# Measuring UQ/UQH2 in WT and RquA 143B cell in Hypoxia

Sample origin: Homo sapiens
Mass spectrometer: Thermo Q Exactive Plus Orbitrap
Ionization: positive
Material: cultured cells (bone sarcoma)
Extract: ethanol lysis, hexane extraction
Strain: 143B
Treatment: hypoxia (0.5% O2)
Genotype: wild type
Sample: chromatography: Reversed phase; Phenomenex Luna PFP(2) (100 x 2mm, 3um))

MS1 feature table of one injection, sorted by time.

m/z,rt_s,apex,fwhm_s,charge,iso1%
872.538,114,3.9e4,4,-,-
888.552,114,4.2e4,2,-,-
877.545,114,3.6e4,2,-,-
866.673,114,4.7e4,1,-,-
874.551,114,3.5e4,4,-,-
781.576,114,1.1e5,22,-,-
761.877,114,6.8e4,66,-,-
788.047,114,6.7e4,4,1,52
765.578,114,5.2e4,3,-,-
760.812,114,7.6e4,1,1,52
845.532,114,4.2e4,5,-,-
847.530,114,3.7e4,10,-,-
853.490,114,3.5e4,10,-,-
802.646,114,1.4e5,1,-,-
850.516,114,4.8e4,2,-,-
781.056,114,4.5e4,17,1,74
605.551,114,4.0e4,0,-,-
865.647,114,3.6e4,8,-,-
846.510,115,6.2e4,7,-,-
751.546,115,4.7e4,2,-,-
604.542,115,4.4e4,2,-,-
794.061,115,3.7e4,3,-,-
876.550,115,5.0e4,5,-,-
866.659,115,4.3e4,3,-,-
860.493,115,1.4e5,10,1,63
843.661,115,6.4e4,2,-,-
830.558,115,4.3e4,3,1,72
886.523,115,4.7e4,8,-,-
888.546,116,3.5e4,2,-,-
647.456,116,1.5e5,1,1,45
680.484,116,9.7e4,2,1,47
830.560,116,4.6e4,1,-,-
746.887,116,4.2e4,1,-,-
804.571,116,4.0e4,1,-,-
761.820,116,4.0e4,1,-,-
604.526,116,6.0e4,2,-,-
791.629,117,6.8e4,4,-,-
845.541,117,3.7e4,2,-,-
830.574,117,4.5e4,2,-,-
805.560,117,3.8e4,2,-,-
826.682,117,5.4e4,1,-,-
734.301,117,3.7e4,7,-,-
613.618,117,7.0e4,3,-,-
866.681,117,5.2e4,2,-,-
604.540,117,4.8e4,1,-,-
802.641,118,1.4e5,2,-,-
845.528,118,4.1e4,1,-,-
850.516,118,3.9e4,1,-,-
850.668,118,7.5e4,2,-,-
801.057,118,4.1e4,7,-,-
724.520,118,3.9e4,1,-,-
802.649,118,1.3e5,1,-,-
604.524,118,6.2e4,1,-,-
830.566,118,4.8e4,1,-,-
786.301,118,3.7e4,1,-,-
738.548,118,5.0e4,4,-,-
765.585,119,5.6e4,2,-,-
850.680,119,5.8e4,1,-,-
826.680,119,5.8e4,2,-,-
788.051,119,5.0e4,8,-,-
604.539,119,5.5e4,5,-,-
850.512,119,3.5e4,3,-,-
765.571,119,5.7e4,1,-,-
829.710,119,4.0e4,1,-,-
825.665,119,7.9e4,1,-,-
850.667,119,7.3e4,1,-,-
863.641,119,3.9e4,2,-,-
858.593,119,3.7e4,3,-,-
751.643,119,3.3e4,2,-,-
746.327,119,5.1e4,5,-,-
601.521,120,7.7e4,2,-,-
856.575,120,3.8e4,6,-,-
889.545,120,3.6e4,2,-,-
786.482,120,4.5e4,2,-,-
856.586,120,4.2e4,2,-,-
845.526,120,5.0e4,1,1,84
805.558,120,4.9e4,2,-,-
794.066,120,3.8e4,6,-,-
830.570,121,5.9e4,2,-,-
866.662,121,4.5e4,2,-,-
870.557,121,3.7e4,4,1,62
888.553,121,3.7e4,5,-,-
746.388,121,4.4e4,2,-,-
828.545,121,3.7e4,6,-,-
789.063,121,3.6e4,4,-,-
844.526,121,8.9e4,19,-,-
845.541,121,4.1e4,1,-,-
786.301,121,3.4e4,1,-,-
740.546,121,5.7e4,1,-,-
773.070,121,5.4e4,6,-,-
804.552,121,5.3e4,1,-,-
850.677,121,7.4e4,2,-,-
828.677,121,4.0e4,3,-,-
804.567,121,3.8e4,1,-,-
673.533,121,3.3e4,15,-,-
765.588,121,5.6e4,5,-,-
691.545,121,3.8e4,17,-,-
760.061,121,3.4e4,20,-,-
786.088,121,3.3e4,1,-,-
845.524,122,4.8e4,2,-,-
846.510,122,4.8e4,3,-,-
724.519,122,3.8e4,1,-,-
796.066,122,3.4e4,5,-,-
740.551,122,6.5e4,5,-,-
831.566,122,3.8e4,8,-,-
724.528,122,3.5e4,3,-,-
845.543,122,4.0e4,2,-,-
780.054,122,5.1e4,7,-,-
604.613,122,3.8e4,4,-,-
795.067,122,3.8e4,15,-,-
852.496,122,3.5e4,3,-,-
765.577,123,5.8e4,1,-,-
846.533,123,4.0e4,2,-,-
751.635,123,3.9e4,4,-,-
858.590,123,4.3e4,2,-,-
861.515,123,4.4e4,6,-,-
772.072,123,4.2e4,12,-,-
850.666,123,7.6e4,2,-,-
724.528,123,3.6e4,16,-,-
866.679,123,5.7e4,10,-,-
746.387,123,4.4e4,3,-,-
804.561,124,5.1e4,2,-,-
829.696,124,3.5e4,9,-,-
826.676,124,6.4e4,5,-,-
846.515,124,4.6e4,1,-,-
761.041,124,3.4e4,2,-,-
694.571,124,6.0e4,18,-,-
845.529,124,4.0e4,1,-,-
887.550,124,5.8e4,1,-,-
746.327,124,5.2e4,21,-,-
858.613,124,5.3e4,5,-,-
830.568,125,4.8e4,1,-,-
708.557,125,5.1e4,20,-,-
851.671,125,4.1e4,15,-,-
860.488,125,7.6e4,12,-,-
738.554,125,4.2e4,6,-,-
802.642,125,1.3e5,8,-,-
734.302,125,4.0e4,8,-,-
828.682,126,5.5e4,2,-,-
662.579,126,4.9e4,2,-,-
850.675,126,8.9e4,21,-,-
657.554,126,6.4e4,2,-,-
805.565,126,3.6e4,1,-,-
728.563,126,4.8e4,1,-,-
613.617,126,1.1e5,2,-,-
658.622,126,9.7e4,2,1,55
734.468,126,5.6e4,1,-,-
616.630,126,3.8e4,4,-,-
849.656,126,3.6e4,5,-,-
791.625,126,7.0e4,10,-,-
604.612,126,4.3e4,15,-,-
604.538,127,6.3e4,4,-,-
761.879,127,4.3e4,1,-,-
738.557,127,3.6e4,3,-,-
761.479,127,1.5e5,21,-,-
740.550,127,7.4e4,7,1,53
826.677,127,6.9e4,6,-,-
765.589,127,4.9e4,1,-,-
856.577,127,3.6e4,5,-,-
734.467,128,5.6e4,1,-,-
827.698,128,6.0e4,22,-,-
830.564,128,5.0e4,18,1,64
746.388,128,4.6e4,4,-,-
804.577,128,4.3e4,13,-,-
728.556,128,5.6e4,9,-,-
664.532,128,4.3e4,16,1,47
867.667,128,3.3e4,10,-,-
828.666,128,3.7e4,3,-,-
791.556,129,7.2e4,6,-,-
863.646,129,5.9e4,1,-,-
780.059,129,5.3e4,8,-,-
861.496,129,4.8e4,1,-,-
828.685,129,5.1e4,3,1,79
678.506,129,5.1e4,19,-,-
761.367,129,7.9e4,26,-,-
849.664,129,4.4e4,1,-,-
604.538,129,5.3e4,2,-,-
805.552,130,3.8e4,1,-,-
751.633,130,3.4e4,2,-,-
788.056,130,3.4e4,5,-,-
861.508,130,3.5e4,2,-,-
604.523,130,6.3e4,1,-,-
647.459,130,9.3e4,1,-,-
664.448,130,8.4e4,1,-,-
765.581,131,5.1e4,3,-,-
888.557,131,3.7e4,2,-,-
851.674,132,4.5e4,13,-,-
889.568,132,3.6e4,1,-,-
728.553,132,4.9e4,1,-,-
738.553,132,3.6e4,7,-,-
791.624,132,7.3e4,11,-,-
860.513,132,6.1e4,1,-,-
765.593,132,5.2e4,3,-,-
654.557,133,3.7e4,21,-,-
613.615,133,1.1e5,1,-,-
675.465,134,7.4e4,4,-,-
786.481,134,5.7e4,21,-,-
728.562,134,4.9e4,2,-,-
866.662,134,3.8e4,1,-,-
679.416,134,3.4e4,3,-,-
740.542,134,5.3e4,1,-,-
889.570,134,3.6e4,4,-,-
674.463,134,1.6e5,4,-,-
866.679,134,5.3e4,3,-,-
876.552,134,3.8e4,8,-,-
867.669,134,3.6e4,3,-,-
826.676,134,6.4e4,6,-,-
828.686,134,5.5e4,9,-,-
717.562,135,6.0e4,14,-,-
694.569,135,5.1e4,10,-,-
846.641,135,3.4e4,2,-,-
765.578,135,5.8e4,1,-,-
802.647,135,1.2e5,2,1,49
863.653,135,6.5e4,11,-,-
849.653,136,3.3e4,2,-,-
860.513,136,5.7e4,2,-,-
751.635,136,3.8e4,5,-,-
888.563,136,3.7e4,3,-,-
858.614,136,4.6e4,1,-,-
765.591,136,4.0e4,2,-,-
858.594,136,3.5e4,1,-,-
781.571,136,8.9e4,1,-,-
781.056,136,3.7e4,9,-,-
765.583,137,4.3e4,1,-,-
751.647,137,4.1e4,3,-,-
604.538,137,6.1e4,5,-,-
865.649,137,4.4e4,19,-,-
887.559,137,8.1e4,13,-,-
728.556,137,5.2e4,4,-,-
781.578,137,9.4e4,4,-,-
664.544,138,3.6e4,1,-,-
731.581,138,7.0e4,2,-,-
804.578,138,3.8e4,4,-,-
791.559,138,7.9e4,2,-,-
604.621,138,4.2e4,1,-,-
858.594,138,3.9e4,1,-,-
866.662,138,3.7e4,1,-,-
892.679,138,3.4e4,16,-,-
887.555,138,6.8e4,3,1,61
765.594,138,4.4e4,5,-,-
761.878,139,5.9e4,11,-,-
846.641,139,3.5e4,2,-,-
611.542,139,3.4e4,2,-,-
804.562,139,4.2e4,1,-,-
889.570,139,3.7e4,3,-,-
866.679,139,5.2e4,2,-,-
728.551,139,5.1e4,2,-,-
724.521,139,3.7e4,1,-,-
791.559,140,7.0e4,4,-,-
604.523,140,6.9e4,1,-,-
849.661,140,3.6e4,3,-,-
605.539,140,1.0e5,28,-,-
751.634,140,4.1e4,10,-,-
734.301,140,3.8e4,13,-,-
746.388,140,4.3e4,6,-,-
863.654,140,6.4e4,2,-,-
631.631,140,7.2e4,22,-,-
803.640,140,5.1e4,2,-,-
829.695,140,3.5e4,2,-,-
889.578,141,3.6e4,1,-,-
765.583,141,3.8e4,2,-,-
604.610,141,4.1e4,1,-,-
886.527,141,3.3e4,1,-,-
645.546,141,4.7e4,11,-,-
861.513,141,3.7e4,3,-,-
850.534,141,3.3e4,2,-,-
606.554,141,4.9e4,21,-,-
628.531,141,9.5e4,4,-,-
889.567,141,3.3e4,1,-,-
613.618,142,5.9e4,3,-,-
738.560,142,3.6e4,1,-,-
728.558,142,5.1e4,1,-,-
844.521,142,6.7e4,9,-,-
858.614,142,4.9e4,4,-,-
760.811,142,7.9e4,1,-,-
849.655,142,3.5e4,2,-,-
604.538,142,7.2e4,4,-,-
786.300,142,4.6e4,21,-,-
829.691,142,3.3e4,1,-,-
826.677,143,6.3e4,5,-,-
726.549,143,4.4e4,1,-,-
858.593,143,4.6e4,3,-,-
664.543,143,4.0e4,1,-,-
765.596,143,4.1e4,1,-,-
866.680,143,5.6e4,3,-,-
604.612,143,3.7e4,2,-,-
850.534,143,3.3e4,2,-,-
791.553,144,7.6e4,2,-,-
761.876,144,5.8e4,10,-,-
803.646,144,5.8e4,3,-,-
746.888,144,4.4e4,1,-,-
765.580,144,4.2e4,2,-,-
611.541,144,3.6e4,4,-,-
647.458,144,1.5e5,1,1,51
680.482,144,9.0e4,1,1,46
701.408,144,1.5e5,1,-,-
685.437,144,6.5e4,1,-,-
728.546,145,5.6e4,3,-,-
805.562,145,3.6e4,5,-,-
804.565,145,4.2e4,2,-,-
866.659,145,4.2e4,2,-,-
861.514,145,3.8e4,4,-,-
829.699,145,3.7e4,3,-,-
802.644,146,1.4e5,9,-,-
863.647,146,8.1e4,13,-,-
760.812,146,7.4e4,3,1,60
740.551,146,7.1e4,16,1,52
828.669,146,4.2e4,2,-,-
728.539,146,6.4e4,1,-,-
829.690,146,3.8e4,3,-,-
845.537,146,3.8e4,5,-,-
601.521,146,1.2e5,1,-,-
664.459,146,6.7e4,5,-,-
628.625,146,3.4e4,2,-,-
791.554,147,7.8e4,2,-,-
860.489,147,7.7e4,10,-,-
604.538,147,5.7e4,1,-,-
611.531,147,4.0e4,3,-,-
791.621,147,7.0e4,4,-,-
848.648,147,5.9e4,22,-,-
828.692,147,5.7e4,3,-,-
726.547,147,5.4e4,11,-,-
905.594,147,5.2e4,8,-,-
888.553,147,4.9e4,4,-,-
846.522,147,3.5e4,2,1,65
786.482,147,7.1e4,8,-,-
830.575,148,4.6e4,1,1,62
805.569,148,3.7e4,1,-,-
781.055,148,3.6e4,3,-,-
772.076,148,3.4e4,6,-,-
859.584,148,3.8e4,2,-,-
738.552,148,3.5e4,6,-,-
685.207,148,3.3e4,10,-,-
791.568,148,8.6e4,2,-,-
780.058,148,4.5e4,20,-,-
850.535,148,3.5e4,3,-,-
844.520,148,6.7e4,5,-,-
788.056,148,3.7e4,6,-,-
604.527,148,4.8e4,1,-,-
611.541,148,4.2e4,4,-,-
886.525,149,3.5e4,3,-,-
791.556,149,7.4e4,1,-,-
860.512,149,6.0e4,1,-,-
888.558,149,4.0e4,2,-,-
664.443,149,6.6e4,1,-,-
805.573,149,3.7e4,1,-,-
630.631,149,8.6e4,4,-,-
826.677,149,7.7e4,3,-,-
802.639,149,1.5e5,2,-,-
856.578,150,3.6e4,2,-,-
791.572,150,9.7e4,1,-,-
825.659,150,1.1e5,31,-,-
765.589,150,5.5e4,4,-,-
746.388,150,4.3e4,1,-,-
829.701,150,3.8e4,2,-,-
731.584,150,7.8e4,6,-,-
751.633,150,4.3e4,3,-,-
803.645,150,6.8e4,5,-,-
613.618,150,1.6e5,11,-,-
827.698,150,7.7e4,25,-,-
848.648,150,7.3e4,1,1,58
889.566,150,3.7e4,1,-,-
640.639,150,3.7e4,4,-,-
847.644,151,4.1e4,1,-,-
633.638,151,6.7e4,1,1,55
631.626,151,6.3e4,2,-,-
844.537,151,5.7e4,6,-,-
604.540,151,4.9e4,7,-,-
870.554,151,3.9e4,10,-,-
791.570,151,9.1e4,12,-,-
694.567,151,7.5e4,11,-,-
860.509,151,6.5e4,7,-,-
746.389,151,5.7e4,1,-,-
773.071,151,3.8e4,9,-,-
846.640,151,5.6e4,3,-,-
804.568,151,6.0e4,3,-,-
741.556,151,5.0e4,7,-,-
849.666,151,3.5e4,2,-,-
738.552,151,3.5e4,4,-,-
729.546,151,5.5e4,4,-,-
860.627,151,5.0e4,4,-,-
850.537,151,3.9e4,1,-,-
781.581,151,1.1e5,15,-,-
859.596,151,6.3e4,6,-,-
610.593,152,8.4e4,5,-,-
616.635,152,7.9e4,8,-,-
664.457,152,4.5e4,1,-,-
854.562,152,4.1e4,3,-,-
678.511,152,4.9e4,5,-,-
761.876,152,4.8e4,6,-,-
886.515,152,3.4e4,1,-,-
840.662,152,1.4e5,17,-,-
829.696,152,4.6e4,10,-,-
825.660,152,1.2e5,5,-,-
826.676,152,8.9e4,12,-,-
829.558,152,4.2e4,3,-,-
697.524,152,3.7e4,7,-,-
848.670,152,8.4e4,3,-,-
906.598,152,4.7e4,25,-,-
751.634,152,4.6e4,11,-,-
